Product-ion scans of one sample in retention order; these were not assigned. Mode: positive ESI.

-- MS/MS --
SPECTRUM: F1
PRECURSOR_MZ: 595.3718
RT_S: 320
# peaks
mz:595.3663 int:78 / mz:593.3448 int:15 / mz:472.2807 int:15 / mz:471.2802 int:87 / mz:470.9914 int:6 / mz:470.2804 int:100 / mz:469.2650 int:8 / mz:468.2584 int:8
mz:347.1935 int:6 / mz:346.1918 int:42 / mz:345.8004 int:3 / mz:345.1904 int:81 / mz:344.1804 int:63 / mz:343.1720 int:23 / mz:327.1765 int:3 / mz:303.1759 int:7
mz:285.1653 int:4 / mz:180.1049 int:10 / mz:178.0894 int:3 / mz:166.0895 int:21 / mz:126.0939 int:10

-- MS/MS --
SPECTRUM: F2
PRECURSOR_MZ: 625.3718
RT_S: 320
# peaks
mz:625.3716 int:2 / mz:595.3467 int:8 / mz:594.3493 int:33 / mz:593.3454 int:71 / mz:470.2668 int:6 / mz:469.2629 int:35 / mz:468.2584 int:100 / mz:467.2497 int:2
mz:466.2410 int:4 / mz:450.2490 int:3 / mz:373.1851 int:3 / mz:345.1825 int:12 / mz:344.1785 int:53 / mz:343.1715 int:17 / mz:330.1608 int:2 / mz:329.1554 int:11
mz:303.1696 int:2 / mz:302.1631 int:4 / mz:301.1594 int:16 / mz:289.1597 int:5 / mz:285.1641 int:3 / mz:181.1106 int:2 / mz:180.1050 int:9 / mz:126.0937 int:3

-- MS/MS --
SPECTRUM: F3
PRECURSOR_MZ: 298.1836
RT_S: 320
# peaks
mz:286.1674 int:28 / mz:285.1643 int:100 / mz:273.1599 int:14 / mz:272.1570 int:25 / mz:271.1487 int:31 / mz:270.1404 int:15 / mz:269.1331 int:10 / mz:268.1399 int:8
mz:267.1518 int:11 / mz:257.1328 int:8 / mz:241.1740 int:10 / mz:227.1564 int:12 / mz:226.1491 int:19 / mz:225.1422 int:44 / mz:214.1465 int:8 / mz:213.1412 int:34
mz:212.1328 int:43 / mz:211.1276 int:37 / mz:198.1191 int:18 / mz:180.1043 int:34 / mz:178.0894 int:32 / mz:167.0914 int:14 / mz:166.0887 int:72 / mz:164.0722 int:9
mz:160.0783 int:19 / mz:152.0728 int:35 / mz:148.0764 int:20 / mz:138.0939 int:7 / mz:136.0791 int:10 / mz:126.0933 int:45 / mz:125.0814 int:8 / mz:124.0771 int:36
mz:122.0986 int:14 / mz:120.0839 int:8 / mz:108.0830 int:8 / mz:106.0681 int:10

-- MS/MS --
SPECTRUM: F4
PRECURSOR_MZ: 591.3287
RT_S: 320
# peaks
mz:471.2783 int:3 / mz:470.9891 int:2 / mz:470.2791 int:100 / mz:469.2657 int:5 / mz:468.2583 int:5 / mz:345.1902 int:77 / mz:344.1804 int:36 / mz:343.1721 int:13
mz:327.1762 int:2 / mz:303.1760 int:4 / mz:285.1645 int:2 / mz:180.1052 int:5 / mz:166.0896 int:9 / mz:126.0939 int:4

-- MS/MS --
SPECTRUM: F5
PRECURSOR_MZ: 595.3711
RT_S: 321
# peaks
mz:595.3661 int:78 / mz:593.3454 int:3 / mz:472.2799 int:15 / mz:471.2801 int:89 / mz:470.9930 int:8 / mz:470.2804 int:100 / mz:347.1927 int:6 / mz:346.1919 int:45
mz:345.8029 int:4 / mz:345.1908 int:82 / mz:344.1791 int:15 / mz:343.1710 int:5 / mz:327.1764 int:4 / mz:303.1757 int:7 / mz:285.1645 int:4 / mz:180.1047 int:11
mz:178.0890 int:3 / mz:167.0925 int:2 / mz:166.0895 int:20 / mz:126.0936 int:13

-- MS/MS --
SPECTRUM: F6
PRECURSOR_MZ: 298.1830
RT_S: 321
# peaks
mz:286.1688 int:24 / mz:285.1648 int:96 / mz:273.1636 int:15 / mz:272.1565 int:34 / mz:271.1464 int:29 / mz:270.1410 int:16 / mz:269.1315 int:14 / mz:239.1603 int:7
mz:227.1560 int:14 / mz:226.1486 int:21 / mz:225.1422 int:38 / mz:214.1474 int:8 / mz:213.1408 int:34 / mz:212.1331 int:40 / mz:211.1259 int:39 / mz:210.1225 int:8
mz:198.1172 int:19 / mz:197.1098 int:11 / mz:180.1052 int:33 / mz:178.0893 int:39 / mz:167.0927 int:11 / mz:166.0890 int:100 / mz:160.0791 int:18 / mz:153.0759 int:8
mz:152.0728 int:39 / mz:150.0940 int:9 / mz:148.0779 int:11 / mz:134.0989 int:11 / mz:132.0833 int:10 / mz:127.0969 int:9 / mz:126.0927 int:58 / mz:124.0784 int:21
mz:122.0981 int:14 / mz:121.0886 int:7 / mz:120.0831 int:8 / mz:108.0830 int:7

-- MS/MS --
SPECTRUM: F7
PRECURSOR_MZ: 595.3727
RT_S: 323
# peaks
mz:595.3657 int:78 / mz:593.3427 int:3 / mz:472.2804 int:13 / mz:471.2797 int:86 / mz:470.9916 int:5 / mz:470.2798 int:100 / mz:347.1924 int:6 / mz:346.1915 int:42
mz:345.8016 int:3 / mz:345.1904 int:81 / mz:344.1788 int:12 / mz:343.1712 int:4 / mz:327.1751 int:4 / mz:303.1750 int:7 / mz:285.1642 int:4 / mz:180.1047 int:10
mz:178.0889 int:3 / mz:166.0893 int:20 / mz:126.0935 int:10

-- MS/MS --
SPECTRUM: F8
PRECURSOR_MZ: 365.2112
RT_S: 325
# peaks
mz:339.1957 int:3 / mz:305.1898 int:6 / mz:287.1760 int:4 / mz:286.1326 int:3 / mz:282.1590 int:3 / mz:278.1466 int:4 / mz:241.1308 int:6 / mz:240.1607 int:5
mz:240.1241 int:34 / mz:239.1105 int:3 / mz:238.1072 int:4 / mz:233.1213 int:5 / mz:222.1166 int:12 / mz:196.1392 int:7 / mz:190.1701 int:4 / mz:181.1076 int:14
mz:180.1356 int:4 / mz:180.1035 int:100 / mz:176.1104 int:5 / mz:171.1227 int:4 / mz:170.0492 int:3 / mz:168.1027 int:8 / mz:163.0943 int:4 / mz:162.0938 int:17
mz:157.1112 int:3 / mz:150.0946 int:6 / mz:149.0584 int:4 / mz:145.1005 int:3 / mz:138.0923 int:4 / mz:136.1149 int:4 / mz:135.0996 int:4 / mz:134.0978 int:14
mz:133.1041 int:3 / mz:126.0937 int:9 / mz:119.0835 int:3 / mz:108.0816 int:3

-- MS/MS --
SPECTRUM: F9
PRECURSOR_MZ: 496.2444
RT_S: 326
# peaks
mz:494.2363 int:21 / mz:476.3597 int:30 / mz:475.3579 int:36 / mz:470.2627 int:21 / mz:459.1795 int:24 / mz:416.3619 int:58 / mz:400.3490 int:27 / mz:399.3483 int:23
mz:398.3424 int:90 / mz:396.3272 int:33 / mz:345.1820 int:24 / mz:338.1198 int:28 / mz:331.1182 int:31 / mz:330.1204 int:26 / mz:329.0985 int:44 / mz:326.1678 int:27
mz:324.0844 int:21 / mz:317.1599 int:23 / mz:303.1781 int:25 / mz:270.1179 int:27 / mz:257.0469 int:23 / mz:227.1772 int:25 / mz:206.1144 int:21 / mz:206.0815 int:24
mz:202.0818 int:62 / mz:195.1218 int:24 / mz:189.1073 int:22 / mz:185.0808 int:23 / mz:184.0742 int:69 / mz:182.1062 int:21 / mz:181.0508 int:22 / mz:180.1032 int:100
mz:168.1009 int:34 / mz:166.0827 int:24 / mz:135.1188 int:26 / mz:129.1028 int:30

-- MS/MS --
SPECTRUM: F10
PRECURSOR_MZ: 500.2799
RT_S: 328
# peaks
mz:498.1829 int:20 / mz:457.2639 int:22 / mz:417.3664 int:32 / mz:383.1644 int:20 / mz:375.1614 int:23 / mz:361.1508 int:27 / mz:359.2016 int:20 / mz:358.1212 int:22
mz:346.1531 int:20 / mz:344.1847 int:26 / mz:332.1138 int:22 / mz:331.1132 int:30 / mz:330.0981 int:32 / mz:329.0975 int:22 / mz:316.1238 int:24 / mz:302.1624 int:20
mz:301.1557 int:33 / mz:300.0777 int:27 / mz:289.1301 int:22 / mz:231.1138 int:20 / mz:210.1234 int:59 / mz:209.1028 int:23 / mz:207.1221 int:20 / mz:206.1166 int:46
mz:202.0851 int:24 / mz:194.0800 int:26 / mz:190.0900 int:19 / mz:188.1039 int:20 / mz:180.1026 int:100 / mz:168.1026 int:35 / mz:166.0880 int:29 / mz:165.0621 int:24
mz:152.0747 int:23 / mz:137.0548 int:26 / mz:134.1029 int:22 / mz:129.0695 int:27

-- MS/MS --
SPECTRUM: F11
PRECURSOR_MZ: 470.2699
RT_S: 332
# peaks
mz:468.3410 int:6 / mz:419.1281 int:6 / mz:347.1696 int:7 / mz:346.1427 int:8 / mz:345.1815 int:13 / mz:345.1474 int:11 / mz:344.1834 int:7 / mz:344.1230 int:9
mz:343.1630 int:7 / mz:332.2292 int:6 / mz:312.1477 int:6 / mz:304.1226 int:6 / mz:303.1718 int:11 / mz:293.1875 int:16 / mz:275.1789 int:10 / mz:273.1444 int:6
mz:222.1578 int:6 / mz:215.0770 int:6 / mz:209.1166 int:6 / mz:206.0749 int:6 / mz:187.0820 int:6 / mz:181.1089 int:6 / mz:181.0519 int:13 / mz:180.1030 int:100
mz:169.1057 int:8 / mz:168.1035 int:68 / mz:164.0749 int:6 / mz:163.0396 int:10 / mz:153.0584 int:8 / mz:152.0739 int:7 / mz:150.0900 int:16 / mz:147.0466 int:7
mz:135.0434 int:6 / mz:126.0945 int:13 / mz:120.0821 int:6 / mz:108.0838 int:14

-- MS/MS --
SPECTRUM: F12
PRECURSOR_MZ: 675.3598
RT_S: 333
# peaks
mz:673.2545 int:20 / mz:659.3350 int:22 / mz:617.3345 int:25 / mz:551.2730 int:21 / mz:518.2557 int:100 / mz:501.2435 int:43 / mz:500.2437 int:69 / mz:497.2598 int:21
mz:482.2280 int:38 / mz:447.1849 int:21 / mz:445.1632 int:21 / mz:433.2064 int:20 / mz:431.1841 int:43 / mz:416.2162 int:22 / mz:349.1415 int:27 / mz:347.1620 int:23
mz:343.1681 int:30 / mz:342.1181 int:21 / mz:340.1408 int:23 / mz:338.1289 int:23 / mz:324.1128 int:58 / mz:291.1741 int:23 / mz:291.1258 int:21 / mz:273.1524 int:43
mz:263.1420 int:19 / mz:239.1181 int:24 / mz:228.0889 int:35 / mz:209.1281 int:22 / mz:182.0848 int:44 / mz:181.1082 int:25 / mz:180.1022 int:80 / mz:168.1021 int:25
mz:166.0888 int:32 / mz:138.0939 int:24 / mz:126.0928 int:34 / mz:104.0565 int:25

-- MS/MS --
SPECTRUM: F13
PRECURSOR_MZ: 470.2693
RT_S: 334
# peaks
mz:468.2719 int:18 / mz:468.2427 int:16 / mz:451.2293 int:12 / mz:450.1493 int:11 / mz:354.1904 int:12 / mz:347.1606 int:14 / mz:345.1858 int:23 / mz:345.1509 int:32
mz:344.1683 int:19 / mz:344.1414 int:13 / mz:339.1980 int:11 / mz:316.1558 int:11 / mz:303.1743 int:13 / mz:294.2003 int:11 / mz:293.1904 int:12 / mz:287.1862 int:12
mz:285.1258 int:12 / mz:270.0860 int:11 / mz:233.1659 int:12 / mz:225.8665 int:11 / mz:207.1111 int:13 / mz:200.1064 int:12 / mz:185.1348 int:13 / mz:181.1057 int:17
mz:180.1036 int:100 / mz:173.0960 int:14 / mz:169.1078 int:11 / mz:168.1031 int:43 / mz:168.0642 int:11 / mz:166.0839 int:19 / mz:156.0797 int:14 / mz:150.0942 int:14
mz:134.0984 int:12 / mz:126.0911 int:21 / mz:123.0404 int:12 / mz:120.0815 int:11

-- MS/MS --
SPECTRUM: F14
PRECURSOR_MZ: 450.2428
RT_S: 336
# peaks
mz:450.2411 int:9 / mz:432.3411 int:4 / mz:431.3373 int:17 / mz:430.3355 int:45 / mz:407.3088 int:3 / mz:406.3085 int:4 / mz:327.1602 int:3 / mz:326.1603 int:26
mz:325.1572 int:100 / mz:310.1335 int:8 / mz:307.1439 int:2 / mz:273.2212 int:5 / mz:265.1324 int:3 / mz:255.2104 int:3 / mz:251.1180 int:3 / mz:250.1113 int:5
mz:180.1027 int:3 / mz:161.1344 int:4 / mz:160.0753 int:2 / mz:156.0992 int:2 / mz:156.0776 int:3 / mz:140.1078 int:3 / mz:128.0711 int:6 / mz:126.0924 int:2
mz:110.0709 int:4

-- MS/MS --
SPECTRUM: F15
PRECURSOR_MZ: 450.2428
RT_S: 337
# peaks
mz:450.2419 int:6 / mz:448.3436 int:4 / mz:448.2863 int:3 / mz:432.3418 int:10 / mz:431.3374 int:36 / mz:430.3345 int:89 / mz:429.3212 int:26 / mz:406.3066 int:9
mz:383.2970 int:4 / mz:327.1390 int:6 / mz:326.1609 int:19 / mz:325.1567 int:100 / mz:311.1349 int:3 / mz:310.1338 int:7 / mz:307.1349 int:3 / mz:274.2274 int:3
mz:273.2218 int:11 / mz:272.2091 int:4 / mz:255.2138 int:6 / mz:251.1197 int:3 / mz:250.1120 int:3 / mz:180.1009 int:4 / mz:168.1022 int:3 / mz:165.0954 int:4
mz:164.0725 int:3 / mz:163.1110 int:3 / mz:162.1384 int:3 / mz:161.1340 int:6 / mz:156.1003 int:4 / mz:156.0782 int:10 / mz:146.0631 int:3 / mz:140.1053 int:4
mz:129.0729 int:4 / mz:128.0724 int:15 / mz:110.0722 int:14 / mz:100.0763 int:3

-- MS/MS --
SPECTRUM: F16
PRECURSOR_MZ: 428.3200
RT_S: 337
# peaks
mz:428.3169 int:100 / mz:426.2345 int:10 / mz:426.1940 int:14 / mz:412.3115 int:11 / mz:408.1891 int:21 / mz:371.2043 int:11 / mz:366.2148 int:14 / mz:357.2100 int:11
mz:317.1520 int:11 / mz:304.1659 int:12 / mz:273.2221 int:31 / mz:271.2123 int:11 / mz:255.2099 int:14 / mz:228.1003 int:20 / mz:222.1148 int:11 / mz:217.1013 int:15
mz:203.0921 int:12 / mz:200.0739 int:11 / mz:194.1248 int:14 / mz:193.1235 int:12 / mz:180.1046 int:35 / mz:174.0540 int:11 / mz:168.1020 int:19 / mz:166.0868 int:12
mz:163.1179 int:13 / mz:162.1374 int:11 / mz:161.1328 int:36 / mz:159.1166 int:15 / mz:149.0621 int:11 / mz:147.1173 int:11 / mz:147.0822 int:11 / mz:145.1038 int:16
mz:134.0611 int:10 / mz:128.0701 int:15 / mz:107.0848 int:14 / mz:105.0712 int:12

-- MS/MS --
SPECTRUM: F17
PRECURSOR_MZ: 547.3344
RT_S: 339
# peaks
mz:547.3304 int:49 / mz:450.1697 int:9 / mz:424.2569 int:9 / mz:423.2525 int:31 / mz:422.2482 int:65 / mz:422.1457 int:10 / mz:421.2324 int:9 / mz:420.2249 int:22
mz:419.2328 int:12 / mz:369.1016 int:12 / mz:345.1830 int:11 / mz:313.0853 int:10 / mz:305.1846 int:8 / mz:299.1714 int:19 / mz:298.1678 int:100 / mz:297.1613 int:28
mz:293.1245 int:9 / mz:273.1606 int:10 / mz:272.1539 int:41 / mz:271.1438 int:11 / mz:260.1309 int:9 / mz:255.1513 int:10 / mz:239.0966 int:10 / mz:226.0989 int:10
mz:208.0940 int:10 / mz:196.0994 int:12 / mz:192.0717 int:11 / mz:182.0946 int:8 / mz:181.1038 int:8 / mz:180.1029 int:62 / mz:168.1015 int:22 / mz:161.0994 int:13
mz:150.0936 int:9 / mz:126.0909 int:20 / mz:116.0694 int:9 / mz:111.0295 int:9

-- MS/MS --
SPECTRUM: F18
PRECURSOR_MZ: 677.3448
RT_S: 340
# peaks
mz:677.3386 int:56 / mz:675.3615 int:31 / mz:675.2921 int:37 / mz:661.3550 int:25 / mz:660.3254 int:25 / mz:617.3326 int:24 / mz:516.2371 int:28 / mz:501.2464 int:24
mz:500.2420 int:43 / mz:498.2200 int:44 / mz:473.1317 int:28 / mz:397.1754 int:23 / mz:372.1072 int:24 / mz:353.1710 int:56 / mz:342.1230 int:24 / mz:341.1710 int:32
mz:337.1722 int:25 / mz:336.1750 int:24 / mz:335.1576 int:27 / mz:325.1120 int:27 / mz:324.1104 int:91 / mz:317.1473 int:26 / mz:312.1488 int:24 / mz:306.1006 int:25
mz:304.1666 int:31 / mz:303.1702 int:40 / mz:291.1650 int:25 / mz:273.1661 int:33 / mz:263.1425 int:25 / mz:237.1550 int:24 / mz:222.0771 int:63 / mz:196.0967 int:31
mz:181.1374 int:27 / mz:180.1029 int:100 / mz:170.0853 int:25 / mz:126.0915 int:65

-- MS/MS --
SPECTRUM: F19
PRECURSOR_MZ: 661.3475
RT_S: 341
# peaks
mz:661.3522 int:32 / mz:659.3134 int:31 / mz:643.3320 int:33 / mz:633.3024 int:29 / mz:609.3209 int:21 / mz:536.2688 int:65 / mz:518.2496 int:68 / mz:502.2601 int:31
mz:459.2363 int:32 / mz:458.2291 int:27 / mz:433.2018 int:50 / mz:363.1578 int:27 / mz:351.1585 int:21 / mz:347.1561 int:24 / mz:345.1483 int:22 / mz:333.1864 int:26
mz:333.1452 int:38 / mz:308.1138 int:27 / mz:303.1725 int:100 / mz:294.0945 int:21 / mz:292.1208 int:30 / mz:289.1572 int:41 / mz:281.0789 int:24 / mz:280.0824 int:62
mz:236.0921 int:63 / mz:213.0984 int:24 / mz:206.0842 int:28 / mz:195.1488 int:26 / mz:194.0822 int:23 / mz:186.1183 int:25 / mz:182.0786 int:31 / mz:180.1021 int:96
mz:168.1023 int:22 / mz:166.0867 int:27 / mz:126.0920 int:43 / mz:108.0833 int:20

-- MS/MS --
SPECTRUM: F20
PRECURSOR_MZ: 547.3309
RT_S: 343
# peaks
mz:547.3321 int:49 / mz:545.3141 int:7 / mz:424.2536 int:5 / mz:423.2506 int:26 / mz:422.2459 int:63 / mz:420.2284 int:8 / mz:300.1739 int:5 / mz:299.1727 int:28
mz:298.1692 int:100 / mz:297.1606 int:32 / mz:283.1462 int:3 / mz:273.1556 int:10 / mz:272.1531 int:36 / mz:271.1453 int:8 / mz:255.1471 int:3 / mz:239.1578 int:2
mz:225.1406 int:6 / mz:180.1027 int:7 / mz:126.0924 int:5

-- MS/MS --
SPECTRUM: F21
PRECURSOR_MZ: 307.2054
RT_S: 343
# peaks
mz:248.1838 int:3 / mz:247.1814 int:15 / mz:183.1214 int:9 / mz:182.1191 int:100 / mz:165.0930 int:3 / mz:164.1073 int:13 / mz:136.1130 int:5 / mz:126.0919 int:5
mz:123.1009 int:7 / mz:122.0981 int:71 / mz:119.0860 int:2 / mz:109.0891 int:3 / mz:108.0816 int:4 / mz:107.0741 int:2 / mz:105.0710 int:3

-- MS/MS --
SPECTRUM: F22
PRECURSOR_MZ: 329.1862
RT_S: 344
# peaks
mz:329.1847 int:100 / mz:311.1525 int:7 / mz:294.1652 int:9 / mz:272.1404 int:6 / mz:244.1361 int:7 / mz:241.1636 int:6 / mz:229.1336 int:6 / mz:228.1390 int:7
mz:220.0578 int:10 / mz:211.1293 int:6 / mz:204.1061 int:10 / mz:202.0852 int:9 / mz:191.0343 int:7 / mz:189.0683 int:6 / mz:183.1231 int:6 / mz:182.1191 int:14
mz:180.0942 int:6 / mz:166.0882 int:14 / mz:165.1165 int:8 / mz:164.1054 int:7 / mz:164.0735 int:10 / mz:152.0948 int:6 / mz:148.0742 int:15 / mz:146.0957 int:7
mz:146.0781 int:6 / mz:145.1005 int:10 / mz:138.0901 int:18 / mz:134.0665 int:6 / mz:133.0650 int:10 / mz:127.0312 int:6 / mz:121.0634 int:11 / mz:120.1004 int:6
mz:120.0815 int:8 / mz:112.0916 int:7 / mz:111.0607 int:6 / mz:108.0840 int:10

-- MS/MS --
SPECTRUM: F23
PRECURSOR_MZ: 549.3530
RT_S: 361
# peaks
mz:549.3522 int:38 / mz:427.2787 int:2 / mz:426.2757 int:9 / mz:425.2718 int:29 / mz:424.2646 int:18 / mz:302.1923 int:4 / mz:301.1902 int:33 / mz:300.1884 int:100
mz:299.1798 int:74 / mz:285.1617 int:3 / mz:227.1560 int:3

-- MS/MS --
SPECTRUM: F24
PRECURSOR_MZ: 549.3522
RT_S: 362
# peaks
mz:549.3506 int:32 / mz:426.2750 int:6 / mz:425.2714 int:20 / mz:424.2635 int:12 / mz:302.1922 int:2 / mz:301.1893 int:22 / mz:300.1875 int:100 / mz:299.1793 int:50

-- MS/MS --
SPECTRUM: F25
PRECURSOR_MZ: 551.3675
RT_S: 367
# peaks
mz:551.3680 int:62 / mz:549.3522 int:4 / mz:428.2872 int:4 / mz:427.2841 int:27 / mz:426.2820 int:100 / mz:425.2709 int:3 / mz:302.1984 int:11 / mz:301.1953 int:59
mz:300.1870 int:17 / mz:299.1791 int:8 / mz:180.1040 int:2 / mz:166.0874 int:2

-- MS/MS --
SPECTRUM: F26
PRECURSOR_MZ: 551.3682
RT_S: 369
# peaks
mz:551.3672 int:42 / mz:549.3492 int:5 / mz:428.2860 int:4 / mz:427.2847 int:29 / mz:426.2817 int:100 / mz:425.2701 int:4 / mz:302.1981 int:12 / mz:301.1956 int:71
mz:300.1870 int:21 / mz:299.1795 int:10 / mz:180.1034 int:2 / mz:166.0885 int:2 / mz:126.0936 int:3

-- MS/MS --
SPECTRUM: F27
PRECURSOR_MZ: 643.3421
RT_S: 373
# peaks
mz:643.3400 int:68 / mz:518.2549 int:38 / mz:517.2399 int:27 / mz:516.2405 int:34 / mz:500.2504 int:34 / mz:483.2277 int:17 / mz:482.2315 int:32 / mz:432.2187 int:51
mz:415.1914 int:18 / mz:414.2042 int:19 / mz:357.1532 int:24 / mz:335.1985 int:20 / mz:333.1852 int:19 / mz:331.1654 int:23 / mz:306.1252 int:22 / mz:303.1735 int:30
mz:299.1409 int:23 / mz:294.1879 int:18 / mz:293.1909 int:46 / mz:292.1773 int:27 / mz:291.1733 int:68 / mz:289.1212 int:30 / mz:275.1798 int:54 / mz:275.1434 int:24
mz:274.1613 int:17 / mz:273.1627 int:25 / mz:273.1266 int:25 / mz:210.1154 int:24 / mz:208.0957 int:17 / mz:206.0821 int:20 / mz:180.1045 int:100 / mz:168.1038 int:57
mz:166.0853 int:48 / mz:150.0928 int:58 / mz:148.0789 int:27 / mz:126.0911 int:26

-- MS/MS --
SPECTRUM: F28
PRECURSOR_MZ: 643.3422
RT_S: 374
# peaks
mz:643.3435 int:77 / mz:625.3259 int:19 / mz:519.2582 int:26 / mz:518.2600 int:33 / mz:517.2495 int:21 / mz:516.2378 int:23 / mz:501.2433 int:22 / mz:500.2427 int:71
mz:484.2566 int:19 / mz:482.2281 int:24 / mz:433.2156 int:42 / mz:432.2176 int:55 / mz:420.2308 int:21 / mz:414.2127 int:31 / mz:400.2311 int:18 / mz:375.1635 int:47
mz:357.2640 int:23 / mz:357.1517 int:31 / mz:356.2712 int:18 / mz:351.1815 int:19 / mz:331.1668 int:34 / mz:315.1396 int:28 / mz:307.1270 int:19 / mz:305.1862 int:31
mz:303.1758 int:49 / mz:293.1890 int:46 / mz:292.1854 int:20 / mz:291.1766 int:45 / mz:289.1270 int:30 / mz:276.1795 int:27 / mz:275.1807 int:55 / mz:180.1060 int:100
mz:168.1032 int:72 / mz:166.0873 int:23 / mz:150.0950 int:75 / mz:126.0931 int:41

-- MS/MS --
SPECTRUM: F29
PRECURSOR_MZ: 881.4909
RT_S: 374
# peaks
mz:881.4931 int:100 / mz:879.4799 int:35 / mz:760.4388 int:20 / mz:759.4249 int:14 / mz:758.4290 int:25 / mz:757.3959 int:12 / mz:713.4393 int:12 / mz:712.4031 int:14
mz:651.3533 int:17 / mz:633.3336 int:21 / mz:596.3506 int:14 / mz:595.3588 int:23 / mz:593.3441 int:30 / mz:592.3355 int:18 / mz:591.3268 int:52 / mz:590.3137 int:39
mz:589.3115 int:60 / mz:588.3071 int:15 / mz:587.2897 int:16 / mz:577.3107 int:13 / mz:546.3560 int:15 / mz:545.3593 int:44 / mz:490.3584 int:16 / mz:470.2801 int:21
mz:468.2625 int:28 / mz:466.2371 int:26 / mz:465.2288 int:14 / mz:464.2274 int:21 / mz:456.2562 int:14 / mz:421.2415 int:15 / mz:420.2325 int:16 / mz:343.1689 int:31
mz:297.1669 int:13 / mz:249.1355 int:13 / mz:180.1029 int:38 / mz:130.0862 int:16

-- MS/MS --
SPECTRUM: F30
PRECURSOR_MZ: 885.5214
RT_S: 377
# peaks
mz:885.5275 int:100 / mz:883.5049 int:29 / mz:883.3980 int:3 / mz:882.4911 int:5 / mz:865.3154 int:3 / mz:761.4377 int:11 / mz:760.4367 int:32 / mz:759.4251 int:8
mz:758.4172 int:7 / mz:635.3688 int:5 / mz:634.3488 int:4 / mz:633.3369 int:4 / mz:595.3513 int:5 / mz:594.3481 int:9 / mz:593.3439 int:24 / mz:591.3251 int:18
mz:590.2999 int:5 / mz:526.2344 int:3 / mz:469.2562 int:8 / mz:468.2541 int:33 / mz:467.2473 int:4 / mz:466.2418 int:11 / mz:457.2847 int:4 / mz:430.3170 int:3
mz:420.1112 int:3 / mz:344.1736 int:8 / mz:343.1702 int:32 / mz:335.1936 int:3 / mz:305.1786 int:4 / mz:303.1710 int:3 / mz:293.1901 int:3 / mz:180.1048 int:13
mz:168.1034 int:6 / mz:160.0738 int:3 / mz:147.1134 int:4 / mz:145.0505 int:3

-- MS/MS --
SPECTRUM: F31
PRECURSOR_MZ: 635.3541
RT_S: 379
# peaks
mz:635.3505 int:24 / mz:618.4216 int:12 / mz:617.3264 int:11 / mz:534.1872 int:11 / mz:516.2394 int:12 / mz:512.2181 int:12 / mz:510.1886 int:12 / mz:464.2521 int:10
mz:449.1703 int:10 / mz:438.1924 int:12 / mz:415.1589 int:27 / mz:389.1299 int:10 / mz:347.1671 int:14 / mz:347.1249 int:12 / mz:345.1530 int:18 / mz:345.0609 int:28
mz:344.1767 int:30 / mz:343.1669 int:23 / mz:333.1833 int:16 / mz:332.1706 int:16 / mz:331.1679 int:100 / mz:329.1570 int:26 / mz:327.1758 int:42 / mz:315.1335 int:11
mz:301.1531 int:11 / mz:257.1226 int:11 / mz:206.0882 int:26 / mz:204.0657 int:23 / mz:203.0917 int:11 / mz:202.0866 int:39 / mz:180.1042 int:86 / mz:168.1001 int:18
mz:166.0931 int:25 / mz:148.0774 int:38 / mz:130.0682 int:12 / mz:126.0927 int:13

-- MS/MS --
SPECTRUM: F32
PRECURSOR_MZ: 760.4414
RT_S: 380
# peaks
mz:760.4412 int:26 / mz:472.2693 int:2 / mz:469.2589 int:14 / mz:468.2567 int:28 / mz:456.2546 int:4 / mz:345.1744 int:4 / mz:344.1739 int:17 / mz:343.1718 int:100
mz:303.1769 int:2 / mz:181.1109 int:2 / mz:180.1046 int:7 / mz:164.0698 int:3

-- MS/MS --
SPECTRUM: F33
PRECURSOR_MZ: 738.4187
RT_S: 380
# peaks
mz:736.3973 int:2 / mz:595.3624 int:2 / mz:436.2396 int:4 / mz:435.2406 int:12 / mz:434.2364 int:27 / mz:428.1238 int:2 / mz:358.1815 int:2 / mz:309.1461 int:4
mz:306.1974 int:3 / mz:305.1923 int:8 / mz:299.1440 int:3 / mz:293.1919 int:4 / mz:181.1093 int:9 / mz:180.1048 int:100 / mz:168.1030 int:4 / mz:141.0570 int:2
mz:136.1144 int:2 / mz:126.0928 int:4

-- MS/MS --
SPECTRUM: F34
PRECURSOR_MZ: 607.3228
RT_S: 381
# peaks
mz:589.3067 int:5 / mz:486.2673 int:5 / mz:484.2433 int:5 / mz:483.2528 int:6 / mz:482.2349 int:7 / mz:465.2344 int:5 / mz:464.2264 int:9 / mz:357.1515 int:12
mz:347.1665 int:6 / mz:345.1541 int:12 / mz:319.1710 int:5 / mz:316.1276 int:5 / mz:316.0601 int:8 / mz:315.1317 int:5 / mz:315.0571 int:23 / mz:312.1534 int:5
mz:303.1742 int:12 / mz:302.1622 int:11 / mz:301.1599 int:27 / mz:293.1891 int:6 / mz:291.1730 int:24 / mz:287.1449 int:13 / mz:274.1685 int:5 / mz:273.1643 int:25
mz:259.1844 int:8 / mz:181.1037 int:7 / mz:180.1043 int:52 / mz:169.1106 int:5 / mz:168.1045 int:15 / mz:167.0949 int:15 / mz:166.0896 int:100 / mz:164.0732 int:6
mz:149.0812 int:6 / mz:148.0775 int:32 / mz:136.1131 int:10 / mz:120.0840 int:5

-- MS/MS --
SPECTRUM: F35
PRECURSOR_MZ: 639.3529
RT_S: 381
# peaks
mz:471.2765 int:2 / mz:470.2735 int:8 / mz:348.1701 int:9 / mz:347.1677 int:36 / mz:345.1874 int:2 / mz:305.1916 int:3 / mz:181.1086 int:12 / mz:180.1059 int:100
mz:168.0686 int:6

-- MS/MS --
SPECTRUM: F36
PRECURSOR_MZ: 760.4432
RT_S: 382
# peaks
mz:760.4422 int:29 / mz:758.4337 int:2 / mz:635.3466 int:3 / mz:490.3582 int:3 / mz:472.2585 int:6 / mz:470.2672 int:3 / mz:469.2586 int:10 / mz:468.2594 int:36
mz:460.2620 int:4 / mz:456.2562 int:6 / mz:454.1664 int:2 / mz:434.2329 int:2 / mz:347.1684 int:3 / mz:346.1896 int:3 / mz:345.1782 int:5 / mz:344.1759 int:24
mz:343.1718 int:100 / mz:305.1906 int:3 / mz:291.1969 int:2 / mz:287.1437 int:2 / mz:194.1193 int:2 / mz:181.0483 int:2 / mz:180.1050 int:10 / mz:168.1048 int:5
mz:161.1339 int:2 / mz:120.0840 int:2

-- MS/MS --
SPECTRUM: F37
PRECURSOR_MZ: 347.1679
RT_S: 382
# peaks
mz:345.2077 int:14 / mz:301.2078 int:48 / mz:300.2016 int:100 / mz:286.1896 int:12 / mz:285.1702 int:13 / mz:282.1911 int:13 / mz:272.2045 int:17 / mz:260.1816 int:12
mz:259.1532 int:15 / mz:258.1554 int:24 / mz:257.1465 int:33 / mz:255.1969 int:11 / mz:254.1936 int:17 / mz:246.1903 int:12 / mz:244.1359 int:11 / mz:241.1434 int:11
mz:240.1411 int:24 / mz:237.1613 int:10 / mz:232.1737 int:15 / mz:232.1516 int:11 / mz:231.1298 int:11 / mz:230.1227 int:15 / mz:226.1212 int:11 / mz:217.1159 int:9
mz:215.0954 int:11 / mz:206.1216 int:25 / mz:204.1049 int:14 / mz:202.1274 int:12 / mz:198.0896 int:18 / mz:194.1243 int:10 / mz:180.1060 int:18 / mz:164.0683 int:17
mz:143.0865 int:11 / mz:134.1018 int:9 / mz:130.0687 int:11 / mz:108.0792 int:11

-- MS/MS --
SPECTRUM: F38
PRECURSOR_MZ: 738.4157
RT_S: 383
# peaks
mz:470.2725 int:2 / mz:435.2337 int:7 / mz:434.2334 int:19 / mz:323.1443 int:2 / mz:309.1476 int:3 / mz:305.1876 int:12 / mz:293.1861 int:4 / mz:182.1079 int:3
mz:181.1058 int:10 / mz:180.1039 int:100 / mz:126.0912 int:3

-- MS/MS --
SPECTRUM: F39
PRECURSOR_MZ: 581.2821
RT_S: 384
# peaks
mz:581.2841 int:100 / mz:579.3839 int:8 / mz:579.3635 int:13 / mz:579.3307 int:8 / mz:579.2656 int:8 / mz:565.2516 int:7 / mz:563.3450 int:9 / mz:563.2882 int:8
mz:553.2552 int:6 / mz:549.3462 int:7 / mz:540.2764 int:11 / mz:539.2756 int:14 / mz:537.2585 int:7 / mz:508.2574 int:6 / mz:495.2778 int:7 / mz:479.3066 int:7
mz:455.1646 int:7 / mz:454.2033 int:6 / mz:440.2646 int:7 / mz:436.1763 int:10 / mz:422.1713 int:8 / mz:378.2223 int:7 / mz:297.1221 int:7 / mz:290.1385 int:6
mz:251.0547 int:7 / mz:243.0701 int:6 / mz:242.1205 int:6 / mz:232.1788 int:8 / mz:180.1028 int:21 / mz:168.1015 int:10 / mz:157.0724 int:7 / mz:149.0596 int:6
mz:137.0619 int:6 / mz:131.0521 int:7 / mz:126.0926 int:9 / mz:125.0975 int:8

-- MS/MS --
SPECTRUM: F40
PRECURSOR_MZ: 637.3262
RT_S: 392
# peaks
mz:637.3284 int:6 / mz:635.2909 int:5 / mz:511.2275 int:4 / mz:504.1826 int:4 / mz:471.2610 int:6 / mz:470.2661 int:5 / mz:468.2441 int:4 / mz:372.6957 int:4
mz:371.1623 int:4 / mz:357.1582 int:7 / mz:348.1623 int:7 / mz:347.1623 int:53 / mz:346.1790 int:4 / mz:345.1812 int:7 / mz:345.1493 int:6 / mz:344.1727 int:8
mz:343.2139 int:4 / mz:343.1624 int:5 / mz:332.2227 int:4 / mz:331.1600 int:5 / mz:323.1843 int:6 / mz:305.1840 int:9 / mz:303.1722 int:8 / mz:297.1273 int:4
mz:289.1515 int:8 / mz:223.1377 int:4 / mz:222.1066 int:4 / mz:202.0855 int:4 / mz:181.1066 int:22 / mz:180.1022 int:100 / mz:169.1074 int:4 / mz:168.0648 int:9
mz:166.0830 int:6 / mz:162.0870 int:4 / mz:138.0910 int:4 / mz:126.0892 int:4

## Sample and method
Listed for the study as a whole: Homo sapiens, Rattus norvegicus
Mass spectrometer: maXis
Preparation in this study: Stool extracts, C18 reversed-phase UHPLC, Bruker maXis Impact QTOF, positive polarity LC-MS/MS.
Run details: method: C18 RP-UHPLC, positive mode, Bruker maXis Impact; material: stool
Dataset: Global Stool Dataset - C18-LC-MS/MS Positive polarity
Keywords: Stool
